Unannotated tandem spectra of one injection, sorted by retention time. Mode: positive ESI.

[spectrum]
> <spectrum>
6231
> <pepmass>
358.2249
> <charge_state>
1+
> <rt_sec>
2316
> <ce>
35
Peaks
340.1883; 100.0
341.2133; 60.4
316.1832; 52.2
315.0529; 47.8
295.1755; 47.5
327.2125; 36.7
311.9551; 25.4
344.1261; 25.0
300.0656; 17.9
151.1339; 17.8
313.0390; 17.7
216.2729; 17.3
180.8904; 14.8
322.0656; 13.8
257.1409; 12.3
271.0912; 11.2
186.2415; 10.7
212.1949; 10.1

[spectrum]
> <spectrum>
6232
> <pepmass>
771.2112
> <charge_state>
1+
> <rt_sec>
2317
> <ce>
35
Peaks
271.0372; 100.0
459.1312; 1.4

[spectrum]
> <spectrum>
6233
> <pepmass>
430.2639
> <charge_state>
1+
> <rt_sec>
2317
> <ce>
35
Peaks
385.1802; 100.0
367.0404; 9.0
279.1128; 5.4
412.1441; 2.0
132.8223; 2.0
147.0117; 1.7
370.8136; 1.5
251.0046; 1.4
264.7895; 1.3
341.1530; 1.3
297.2380; 1.1
176.9519; 1.0

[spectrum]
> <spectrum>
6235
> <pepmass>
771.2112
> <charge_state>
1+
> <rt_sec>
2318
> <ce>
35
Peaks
271.0468; 100.0

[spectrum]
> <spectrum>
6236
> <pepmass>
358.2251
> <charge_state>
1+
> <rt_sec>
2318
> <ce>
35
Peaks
295.0074; 100.0
341.1743; 34.5
327.2043; 16.6
316.2149; 15.1
277.0831; 13.5
330.1666; 12.0
237.0366; 10.8
256.2885; 8.6
310.2138; 5.1
138.0846; 4.6
231.0614; 4.6
344.2586; 4.2
196.0393; 4.0
272.0609; 4.0
328.1519; 3.7
178.1300; 3.7
308.0923; 3.4
313.2232; 2.8

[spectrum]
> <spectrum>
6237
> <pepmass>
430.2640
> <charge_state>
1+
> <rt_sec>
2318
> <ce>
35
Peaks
385.1083; 100.0
367.1400; 6.6
234.9411; 3.0
339.2841; 2.5
265.1681; 1.9
146.9707; 1.2
176.9235; 1.1
278.7590; 1.1

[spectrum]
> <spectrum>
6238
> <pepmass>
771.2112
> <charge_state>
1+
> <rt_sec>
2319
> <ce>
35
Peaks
271.0457; 100.0
272.0984; 59.1

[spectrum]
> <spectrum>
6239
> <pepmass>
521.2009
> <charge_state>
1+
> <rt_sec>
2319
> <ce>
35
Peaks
469.0276; 100.0
333.0974; 89.9
504.1091; 71.7
373.2739; 44.4
360.2536; 25.4
367.7612; 22.0
314.8126; 19.1
346.2209; 17.8
486.8587; 17.2
372.4445; 16.4
371.2401; 16.1
343.2769; 16.0
440.9530; 14.1
322.7457; 13.8
273.9659; 13.5
458.1471; 11.7
435.2778; 11.1
494.3840; 10.0

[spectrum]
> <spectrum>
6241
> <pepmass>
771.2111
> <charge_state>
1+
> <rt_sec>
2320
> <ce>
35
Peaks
271.0811; 100.0
272.0772; 51.8

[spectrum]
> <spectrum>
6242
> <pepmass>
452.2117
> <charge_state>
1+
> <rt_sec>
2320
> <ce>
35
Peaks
416.4563; 100.0
434.1711; 72.8
417.1508; 68.0
398.8464; 52.2
288.1047; 52.1
408.3827; 30.9
248.8239; 30.1
358.6911; 24.9
443.6721; 24.6
270.2473; 23.2
277.0523; 23.2
133.0504; 23.1
377.8628; 16.9
290.0444; 16.5
380.4271; 16.4
295.1136; 14.4
434.9902; 14.3
254.1765; 13.1

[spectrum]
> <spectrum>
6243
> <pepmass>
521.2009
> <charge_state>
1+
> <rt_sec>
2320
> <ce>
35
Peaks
469.0349; 100.0
504.3378; 94.6
342.2550; 32.2
373.3652; 31.7
486.2825; 24.0
360.2304; 21.6
333.0967; 15.8
388.1377; 14.8
289.1748; 12.5
219.0336; 12.0
435.9036; 11.8
505.3090; 8.6
346.3257; 8.1
411.1472; 7.9
354.4039; 7.1
429.3740; 7.0
381.2509; 7.0
403.3528; 6.7

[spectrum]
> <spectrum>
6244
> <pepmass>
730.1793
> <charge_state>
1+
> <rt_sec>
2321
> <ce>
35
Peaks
318.0382; 100.0
317.0355; 62.8
482.0965; 54.9
319.1115; 54.9
481.0583; 45.9
320.1927; 34.7
480.1061; 33.8
568.1657; 21.6
567.2828; 13.5
479.1393; 12.7
550.1462; 9.4
360.1734; 9.3
566.0607; 6.1
361.1928; 5.3
549.1951; 4.1
304.1855; 3.2
362.3555; 3.1
548.1746; 2.8

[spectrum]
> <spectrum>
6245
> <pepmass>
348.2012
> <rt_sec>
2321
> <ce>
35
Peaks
330.0653; 100.0
302.1948; 52.2
312.1557; 48.1
285.0987; 24.8
313.1906; 19.5
288.1727; 19.1
242.1566; 16.7
320.2441; 16.1
286.7935; 13.5
269.1339; 11.3
167.0224; 9.0
304.1544; 8.8
268.1594; 8.6
230.2354; 7.9
300.1907; 6.6
306.8167; 5.4
257.0682; 4.7
270.1426; 4.5

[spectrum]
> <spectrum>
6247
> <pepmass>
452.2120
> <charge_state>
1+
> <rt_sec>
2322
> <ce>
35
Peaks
416.8446; 100.0
434.2118; 32.2
398.8440; 31.4
248.9732; 20.5
133.0636; 18.3
415.8896; 9.6
288.1583; 6.0
151.1496; 5.8
276.9724; 5.2
331.0693; 4.2
290.1625; 3.9
341.0668; 3.6
314.1388; 3.1
443.0914; 2.5
289.1481; 2.4
323.1114; 2.3
420.4201; 2.3
393.1426; 2.2

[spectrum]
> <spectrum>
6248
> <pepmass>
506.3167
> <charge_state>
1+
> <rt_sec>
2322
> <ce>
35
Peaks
489.2177; 100.0
453.0248; 2.2
471.2108; 1.2
371.2637; 1.0

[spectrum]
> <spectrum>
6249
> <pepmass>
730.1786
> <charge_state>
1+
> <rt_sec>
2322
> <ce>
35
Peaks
318.1568; 100.0
317.0761; 78.4
319.1156; 71.5
482.0922; 68.7
481.0889; 55.8
480.0479; 50.6
320.0707; 47.8
568.2089; 25.1
479.0737; 17.3
567.1631; 13.2
550.2006; 11.9
566.0712; 9.9
360.1460; 9.4
361.2585; 6.0
359.1199; 5.9
549.0875; 5.5
362.1647; 3.6
463.1776; 3.5

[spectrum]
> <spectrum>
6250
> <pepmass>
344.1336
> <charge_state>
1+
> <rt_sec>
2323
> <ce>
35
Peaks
327.2885; 100.0
326.3422; 24.6
315.0660; 22.6
317.2661; 21.0
294.8474; 18.2
297.0806; 15.1
166.1237; 13.9
284.1371; 12.9
130.9711; 10.9
227.1949; 9.4
243.0690; 9.3
183.1846; 8.4
177.1750; 8.0
276.9985; 7.5
233.0986; 7.0
207.0985; 6.8
294.0241; 6.0
220.8928; 5.0

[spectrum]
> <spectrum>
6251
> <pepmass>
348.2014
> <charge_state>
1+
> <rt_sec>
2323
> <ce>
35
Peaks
330.1733; 100.0
287.2114; 39.0
304.3192; 34.9
302.1999; 24.4
283.9529; 21.0
318.2259; 20.4
311.9543; 19.5
276.0233; 19.2
288.2484; 12.7
183.1904; 10.1
270.0717; 8.2
260.1047; 7.8
319.8409; 7.6
217.9689; 6.8
321.0920; 6.5
208.2494; 5.9
331.0005; 5.9
315.1251; 5.7

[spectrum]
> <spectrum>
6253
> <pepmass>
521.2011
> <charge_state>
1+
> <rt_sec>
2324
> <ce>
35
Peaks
371.1804; 100.0
372.1802; 56.4
503.1293; 25.6
342.2435; 19.7
341.3738; 18.8
297.0569; 8.2
504.0552; 7.3
358.9770; 7.1
489.3074; 6.8
340.7493; 6.6
453.3625; 6.2
485.1534; 6.2
327.9078; 5.6
273.1149; 5.4
209.1062; 4.6
339.2412; 4.2
344.2073; 3.9
458.2452; 3.6

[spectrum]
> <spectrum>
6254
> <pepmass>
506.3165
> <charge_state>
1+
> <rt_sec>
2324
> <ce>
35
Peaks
489.2589; 100.0
453.0829; 1.7
471.2586; 1.3

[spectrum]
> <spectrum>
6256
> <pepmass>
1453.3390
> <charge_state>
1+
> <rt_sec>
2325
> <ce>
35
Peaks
497.4842; 100.0

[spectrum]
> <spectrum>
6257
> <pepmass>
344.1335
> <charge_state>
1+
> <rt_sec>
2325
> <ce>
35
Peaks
327.1468; 100.0
316.9830; 22.6
269.0594; 22.3
330.7769; 17.1
295.1635; 16.4
180.1736; 15.6
301.3293; 15.5
327.9424; 13.9
241.0096; 10.9
326.2635; 10.2
108.8621; 9.3
299.0005; 9.3
313.2833; 7.9
297.2148; 7.9
236.0657; 7.9
125.9969; 7.0
155.0956; 7.0
314.2296; 7.0

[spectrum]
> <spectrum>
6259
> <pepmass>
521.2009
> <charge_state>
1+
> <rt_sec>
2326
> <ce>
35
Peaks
372.2570; 100.0
371.1677; 64.3
503.2042; 32.3
341.3432; 21.6
273.1066; 18.5
342.2789; 13.8
359.2589; 13.7
512.0021; 12.1
504.2698; 9.4
485.0215; 7.7
490.2621; 7.5
344.9478; 6.4
389.1021; 5.8
297.2562; 5.1
493.9295; 4.7
201.1804; 3.7
251.1616; 3.6
340.3377; 3.5

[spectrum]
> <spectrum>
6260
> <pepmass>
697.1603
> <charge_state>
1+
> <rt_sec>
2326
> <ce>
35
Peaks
287.1346; 100.0
449.1394; 90.2
534.9830; 21.4
665.3257; 13.0
517.1188; 9.1
329.0199; 4.0
431.1272; 3.7
679.1492; 2.9
503.2161; 2.9
521.3258; 2.5
678.1833; 2.3
357.2436; 2.2
518.0259; 1.4
473.0602; 1.4
611.0755; 1.2
383.1464; 1.2
576.9312; 1.1
559.0480; 1.0

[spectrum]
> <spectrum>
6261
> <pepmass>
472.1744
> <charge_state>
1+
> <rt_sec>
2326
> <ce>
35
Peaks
454.2137; 100.0
326.1658; 91.5
325.1227; 68.0
308.1013; 60.6
343.2294; 41.9
204.8418; 18.9
233.1925; 18.3
284.1996; 17.7
290.1687; 17.2
369.1006; 15.8
428.2383; 15.3
397.2411; 13.5
266.0449; 11.1
389.1886; 10.0
218.2566; 8.3
209.2162; 7.7
280.2186; 7.4
429.4785; 6.5

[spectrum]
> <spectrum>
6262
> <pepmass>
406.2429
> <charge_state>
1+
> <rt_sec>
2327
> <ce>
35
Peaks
349.2037; 100.0
305.3513; 1.2
379.1396; 1.0

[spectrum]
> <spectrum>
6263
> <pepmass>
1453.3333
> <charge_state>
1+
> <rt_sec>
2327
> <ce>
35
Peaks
1399.0858; 100.0

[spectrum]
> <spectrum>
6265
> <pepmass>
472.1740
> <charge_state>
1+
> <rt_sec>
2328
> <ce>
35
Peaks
454.1982; 100.0
326.2010; 96.5
325.1867; 66.1
308.1971; 39.4
265.2837; 21.3
343.0512; 20.7
233.1607; 10.7
397.1714; 10.6
181.0755; 10.6
205.1100; 9.9
280.1758; 8.5
310.2637; 8.5
266.1910; 7.8
444.3244; 7.2
396.4579; 6.6
190.9369; 6.3
329.0609; 5.2
223.2317; 5.2

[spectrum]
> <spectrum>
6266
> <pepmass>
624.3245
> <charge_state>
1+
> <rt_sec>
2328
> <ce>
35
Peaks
409.0239; 100.0
570.8414; 30.1
190.9474; 8.4
366.9670; 4.9
279.0380; 3.3
606.2044; 2.3
234.9661; 2.1
534.9983; 1.7
462.3284; 1.6
587.7191; 1.2

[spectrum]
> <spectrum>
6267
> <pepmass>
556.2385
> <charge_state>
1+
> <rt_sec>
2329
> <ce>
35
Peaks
521.7692; 100.0
342.0623; 28.6
538.6371; 14.1
395.4008; 8.9
324.0656; 7.2
160.9759; 7.1
394.6629; 6.9
341.1496; 6.7
358.9059; 6.2
539.3311; 6.0
548.5484; 5.8
504.1180; 5.6
311.7057; 5.2
377.1250; 4.5
312.3527; 4.1
550.6599; 4.0
503.1439; 3.9
508.8550; 3.6

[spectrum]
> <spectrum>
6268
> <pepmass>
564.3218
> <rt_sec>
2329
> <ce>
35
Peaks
385.1178; 100.0
321.0978; 4.6
297.1577; 2.2
341.0614; 1.5
190.8970; 1.4
177.0837; 1.4
265.0981; 1.2
510.8738; 1.1
308.9623; 1.1

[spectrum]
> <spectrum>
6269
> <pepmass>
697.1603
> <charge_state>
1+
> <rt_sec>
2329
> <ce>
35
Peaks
450.1448; 100.0
287.9821; 68.5
665.2427; 59.0
287.0856; 57.3
449.0944; 47.3
680.4397; 29.3
535.8959; 29.2
666.2895; 28.9
517.4938; 15.9
518.3967; 12.5
679.0835; 8.5
534.9589; 5.9
521.4343; 5.5
329.1747; 3.7
360.1931; 3.5
542.2388; 3.4
671.2563; 3.1
386.1403; 2.9

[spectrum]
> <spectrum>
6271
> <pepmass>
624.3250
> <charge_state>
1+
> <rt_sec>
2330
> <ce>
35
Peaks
409.0923; 100.0
570.9296; 33.1
367.0125; 7.4
190.9054; 6.9
278.8640; 4.6
570.3057; 4.5
234.9705; 3.1
535.0956; 2.1

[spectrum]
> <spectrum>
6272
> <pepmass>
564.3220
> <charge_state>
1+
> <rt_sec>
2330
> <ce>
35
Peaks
385.1488; 100.0
321.0363; 2.3
297.1294; 2.0
177.0282; 1.5
221.1255; 1.5
341.2277; 1.3
190.8532; 1.2
265.0766; 1.0

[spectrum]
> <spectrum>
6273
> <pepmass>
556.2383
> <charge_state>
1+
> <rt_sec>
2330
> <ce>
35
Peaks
521.8010; 100.0
342.0176; 36.0
539.3494; 19.3
341.0964; 18.2
521.0657; 16.9
538.4327; 10.5
395.0721; 6.7
324.2734; 6.3
359.1383; 6.0
377.3824; 5.9
360.1145; 5.6
504.3106; 5.2
512.2436; 5.1
507.3404; 4.8
464.9561; 4.5
421.1446; 4.2
513.0993; 3.9
317.1788; 3.8

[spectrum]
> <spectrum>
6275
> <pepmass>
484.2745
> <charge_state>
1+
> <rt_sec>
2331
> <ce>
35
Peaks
466.2158; 100.0
286.8536; 37.6
322.3366; 28.3
467.3213; 24.3
304.2122; 16.7
449.0918; 15.2
448.3581; 12.7
438.3649; 12.7
321.0605; 12.6
385.2251; 9.4
304.9283; 9.3
312.6752; 8.9
351.1954; 8.2
315.1688; 7.7
285.6844; 6.9
337.1621; 6.3
378.0854; 5.6
440.4184; 5.4

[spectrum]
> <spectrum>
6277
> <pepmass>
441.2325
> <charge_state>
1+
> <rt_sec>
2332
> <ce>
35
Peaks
423.2596; 100.0
424.1950; 80.4
395.9590; 62.5
279.2297; 61.2
397.2590; 33.6
413.4585; 32.6
366.2123; 23.9
295.1034; 22.4
386.7639; 22.3
219.1768; 21.8
338.3895; 21.3
302.3406; 18.7
370.0351; 18.4
321.1377; 18.4
309.1040; 17.3
427.8893; 17.0
174.0423; 16.5
406.2329; 16.1

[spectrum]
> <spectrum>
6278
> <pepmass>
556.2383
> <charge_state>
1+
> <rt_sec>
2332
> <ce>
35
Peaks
520.9484; 100.0
340.9573; 62.6
520.2791; 52.1
311.1905; 22.3
537.9399; 22.0
323.1221; 17.8
393.1104; 11.1
161.0966; 10.5
503.3751; 7.9
375.9476; 7.0
512.3270; 6.5
546.5367; 6.3
375.0208; 5.5
489.9678; 5.0
536.5721; 4.6
359.2843; 4.4
502.7053; 4.2
394.3542; 3.6

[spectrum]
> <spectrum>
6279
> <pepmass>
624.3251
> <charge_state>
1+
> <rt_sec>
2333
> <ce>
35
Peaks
410.1797; 100.0
571.8109; 51.3
409.2089; 45.2
607.2339; 36.7
487.2341; 16.1
301.1719; 13.9
589.0519; 12.4
463.2077; 8.8
190.9450; 7.7
559.1428; 6.3
368.0974; 5.9
192.0214; 5.5
505.1404; 5.3
366.8708; 4.9
235.0011; 4.2
553.3600; 3.7
279.8397; 3.3
541.0884; 3.3

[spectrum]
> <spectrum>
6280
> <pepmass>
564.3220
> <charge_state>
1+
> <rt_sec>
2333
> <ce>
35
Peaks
385.1415; 100.0
297.2663; 2.2
386.1889; 1.8
341.2886; 1.5
177.0359; 1.4
221.0186; 1.1
265.1573; 1.0

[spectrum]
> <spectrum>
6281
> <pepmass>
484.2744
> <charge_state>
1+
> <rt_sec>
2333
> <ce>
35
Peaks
466.1665; 100.0
467.3080; 31.8
322.1819; 29.8
337.2260; 18.4
448.2087; 17.9
438.3230; 16.9
287.1910; 13.4
321.0563; 12.8
475.2954; 10.2
351.3240; 9.4
440.4157; 7.6
283.2852; 7.6
353.1707; 6.4
375.1254; 6.3
397.0905; 6.0
424.1359; 6.0
405.3565; 5.9
320.2046; 5.6

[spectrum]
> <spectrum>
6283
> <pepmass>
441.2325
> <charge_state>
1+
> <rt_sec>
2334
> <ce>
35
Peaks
423.2446; 100.0
424.3579; 70.7
279.0610; 53.3
396.7025; 41.4
295.2432; 27.0
397.4340; 26.3
318.0087; 26.1
375.1059; 17.7
233.2342; 17.0
293.9962; 16.2
220.0070; 16.1
320.1508; 16.0
338.1227; 15.1
232.0629; 14.0
193.0490; 12.9
175.1999; 12.7
377.1612; 12.6
317.2039; 12.2

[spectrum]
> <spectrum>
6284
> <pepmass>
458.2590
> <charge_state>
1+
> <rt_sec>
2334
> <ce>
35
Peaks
440.2598; 100.0
414.1986; 97.0
210.0490; 53.5
151.0486; 16.1
412.3164; 14.6
192.1022; 13.7
133.0592; 13.2
295.9409; 12.4
396.2601; 12.2
289.0721; 12.1
231.0355; 10.4
441.1237; 10.4
246.1231; 10.4
306.2980; 8.1
345.2073; 8.1
159.1249; 7.2
444.1678; 7.0
285.3107; 6.9

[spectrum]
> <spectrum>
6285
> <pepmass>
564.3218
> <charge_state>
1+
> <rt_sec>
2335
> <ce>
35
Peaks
385.1183; 100.0
386.1135; 6.1
297.2499; 1.9
341.1519; 1.5
221.0523; 1.4
177.0245; 1.2

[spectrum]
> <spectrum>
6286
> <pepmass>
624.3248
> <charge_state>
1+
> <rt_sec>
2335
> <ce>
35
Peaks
410.1599; 100.0
571.8792; 39.4
409.1146; 31.6
607.0612; 17.8
301.1070; 15.2
571.1984; 7.6
589.0729; 6.4
487.1880; 6.3
190.9252; 5.8
368.0900; 5.5
463.0532; 4.3
505.1535; 4.1
367.4143; 4.0
280.0527; 3.7
536.1717; 3.5
192.0627; 3.3
279.0123; 2.5
235.1788; 2.2

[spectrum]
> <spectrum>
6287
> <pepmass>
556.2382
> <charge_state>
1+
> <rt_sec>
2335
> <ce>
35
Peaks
520.7673; 100.0
340.8336; 36.7
538.3953; 31.8
394.2090; 18.9
511.5735; 18.4
537.3259; 17.9
510.2560; 12.4
467.6707; 12.3
393.1984; 10.8
492.2936; 10.2
358.9494; 9.5
421.1611; 9.0
503.0472; 8.5
508.2874; 8.4
338.1312; 8.4
329.1053; 8.0
539.2432; 7.9
494.2342; 7.9

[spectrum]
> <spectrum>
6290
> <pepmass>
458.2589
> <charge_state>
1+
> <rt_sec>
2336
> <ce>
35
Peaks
440.1946; 100.0
414.2426; 94.8
210.1512; 35.7
396.3891; 28.2
296.3497; 26.4
151.0816; 20.3
441.2358; 19.2
415.3129; 16.3
372.2391; 14.3
308.1474; 11.9
397.4103; 11.3
394.0956; 10.9
306.1774; 10.0
390.0155; 9.3
449.6803; 9.0
373.2128; 8.0
368.0740; 7.9
423.2240; 7.6

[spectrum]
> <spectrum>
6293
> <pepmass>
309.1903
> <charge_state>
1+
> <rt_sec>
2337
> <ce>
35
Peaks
291.1082; 100.0
277.0560; 38.4
147.0849; 37.0
249.1965; 29.1
164.8773; 29.0
263.1981; 24.2
281.0108; 21.4
230.8904; 21.1
300.1246; 20.9
175.1412; 16.2
128.9964; 15.5
273.1115; 15.1
204.9149; 13.6
109.1038; 13.5
207.2594; 13.0
265.1640; 11.5
126.8586; 10.6
139.0208; 10.5

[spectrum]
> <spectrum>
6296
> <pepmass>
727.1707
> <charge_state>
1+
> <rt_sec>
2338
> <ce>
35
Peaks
317.0890; 100.0
479.0482; 65.0
565.0306; 17.0
359.2006; 7.5
547.0510; 7.2
302.1192; 2.3
461.1572; 1.5
383.1190; 1.2
529.0748; 1.2

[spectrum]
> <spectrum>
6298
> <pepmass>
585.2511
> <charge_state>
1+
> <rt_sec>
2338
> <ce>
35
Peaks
423.3311; 100.0
395.2956; 19.8
567.3738; 12.7
540.7951; 7.3
499.1179; 7.2
245.0815; 6.5
465.4576; 5.1
568.3826; 3.7
549.3821; 3.6
512.3131; 3.1
424.2466; 3.0
405.3170; 2.9
406.3616; 2.8
231.1463; 2.8
301.0956; 2.6
524.2491; 2.6
422.2216; 2.2
391.2722; 2.2

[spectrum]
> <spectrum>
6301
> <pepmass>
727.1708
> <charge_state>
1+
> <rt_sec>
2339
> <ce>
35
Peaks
317.1072; 100.0
479.0472; 68.8
565.0528; 17.6
359.1258; 7.2
547.1138; 7.2
302.1375; 2.5
461.2073; 1.8
425.1779; 1.4
529.1110; 1.1

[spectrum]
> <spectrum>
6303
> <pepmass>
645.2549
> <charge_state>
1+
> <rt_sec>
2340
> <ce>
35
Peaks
627.2872; 100.0
483.2084; 20.5
609.2948; 13.5
628.2287; 5.8
469.0040; 1.8
465.1441; 1.7
471.7608; 1.6
583.1476; 1.5
630.6949; 1.4
484.4134; 1.3
494.8978; 1.2
601.2336; 1.2
513.2958; 1.1
561.4716; 1.1
613.0088; 1.1
584.4549; 1.1
207.1932; 1.0

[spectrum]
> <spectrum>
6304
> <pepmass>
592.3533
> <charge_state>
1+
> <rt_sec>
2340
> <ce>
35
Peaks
385.1407; 100.0
297.1998; 4.7
341.1572; 2.8
177.0539; 2.8
265.1530; 2.0
309.1646; 1.9
221.1951; 1.8
191.0513; 1.8
208.8796; 1.7
430.1658; 1.2

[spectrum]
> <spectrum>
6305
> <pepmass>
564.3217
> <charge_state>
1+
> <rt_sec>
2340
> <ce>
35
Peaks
387.1913; 100.0
386.2121; 66.3
385.1580; 47.6
548.1603; 2.1
297.1606; 2.1
177.0289; 1.9
178.0395; 1.5
368.9376; 1.5
342.3141; 1.4
343.1849; 1.4
278.9368; 1.1

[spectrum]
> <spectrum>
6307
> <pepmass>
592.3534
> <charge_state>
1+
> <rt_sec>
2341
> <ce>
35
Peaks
385.1505; 100.0
341.0661; 4.1
297.2129; 4.1
574.1331; 3.6
176.9958; 2.6
430.2678; 2.1
264.9205; 2.0
427.1818; 1.7
221.2022; 1.6
278.9831; 1.4
363.3945; 1.3

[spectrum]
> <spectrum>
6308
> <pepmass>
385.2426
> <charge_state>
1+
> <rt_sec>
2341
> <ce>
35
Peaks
147.0295; 100.0
132.9986; 93.4
341.1353; 56.2
177.0829; 53.5
297.1563; 47.3
190.9212; 36.1
265.0252; 28.8
221.1061; 22.5
223.1568; 22.4
234.8986; 22.2
367.0111; 20.7
279.1581; 16.4
339.1379; 9.2
175.0955; 8.2
358.8913; 8.1
353.0374; 6.9
253.1935; 6.6
208.9737; 6.3

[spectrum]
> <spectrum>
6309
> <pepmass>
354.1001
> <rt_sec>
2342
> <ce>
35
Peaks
280.1445; 100.0
336.1479; 75.5
264.1918; 10.0
304.2963; 6.6
322.2310; 6.4
323.3560; 5.9
317.3192; 5.5
324.2611; 4.4
278.3426; 4.4
201.9941; 4.2
290.1464; 4.0
281.9938; 3.9
115.9699; 2.8
340.1429; 2.4
310.2872; 2.2
335.0917; 2.1
266.7277; 2.1
309.0110; 2.1

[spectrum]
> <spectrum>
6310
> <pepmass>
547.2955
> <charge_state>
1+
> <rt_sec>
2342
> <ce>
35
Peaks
371.1891; 100.0
529.1806; 94.9
487.2964; 68.8
385.1597; 34.0
457.3444; 28.2
530.4142; 11.5
290.2346; 10.6
501.2242; 10.5
488.4404; 9.7
427.3965; 9.6
478.3784; 9.3
471.1912; 9.1
485.0001; 9.1
471.8572; 8.8
493.3297; 8.4
432.2473; 8.3
355.2181; 8.0
384.4523; 8.0

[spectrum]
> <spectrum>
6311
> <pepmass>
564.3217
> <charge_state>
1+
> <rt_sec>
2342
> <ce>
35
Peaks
387.1896; 100.0
386.2082; 75.0
385.1631; 53.0
435.2939; 2.6
377.1253; 2.5
220.9980; 1.9
342.1573; 1.8
343.2939; 1.8
548.2477; 1.7
177.0759; 1.6
341.1635; 1.6
279.0379; 1.4
298.1366; 1.3
190.9435; 1.2
299.2210; 1.2
297.1887; 1.1
530.3559; 1.0
234.8242; 1.0

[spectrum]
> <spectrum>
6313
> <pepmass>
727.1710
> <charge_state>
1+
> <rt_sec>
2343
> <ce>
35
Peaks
317.0414; 100.0
318.0887; 73.8
480.1790; 58.2
479.1940; 56.9
566.1285; 19.0
565.0889; 12.3
359.1591; 10.7
548.2357; 7.6
360.1808; 5.6
547.1354; 4.8
462.0923; 3.8
461.2439; 3.2
302.1577; 2.8
709.4092; 2.5
710.0814; 2.2
528.9302; 2.1
303.1716; 1.6
503.1241; 1.5

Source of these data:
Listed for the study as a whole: Petroselinum crispum, blank sample
Acquired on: LTQ-FT (Thermo Fisher Scientific)
Run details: tissue: shoot; cultivar: Paramount; organism: Petroselinum crispum; treatment: greenhouse grown
Data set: LC-MS analysis of parsley
Accession: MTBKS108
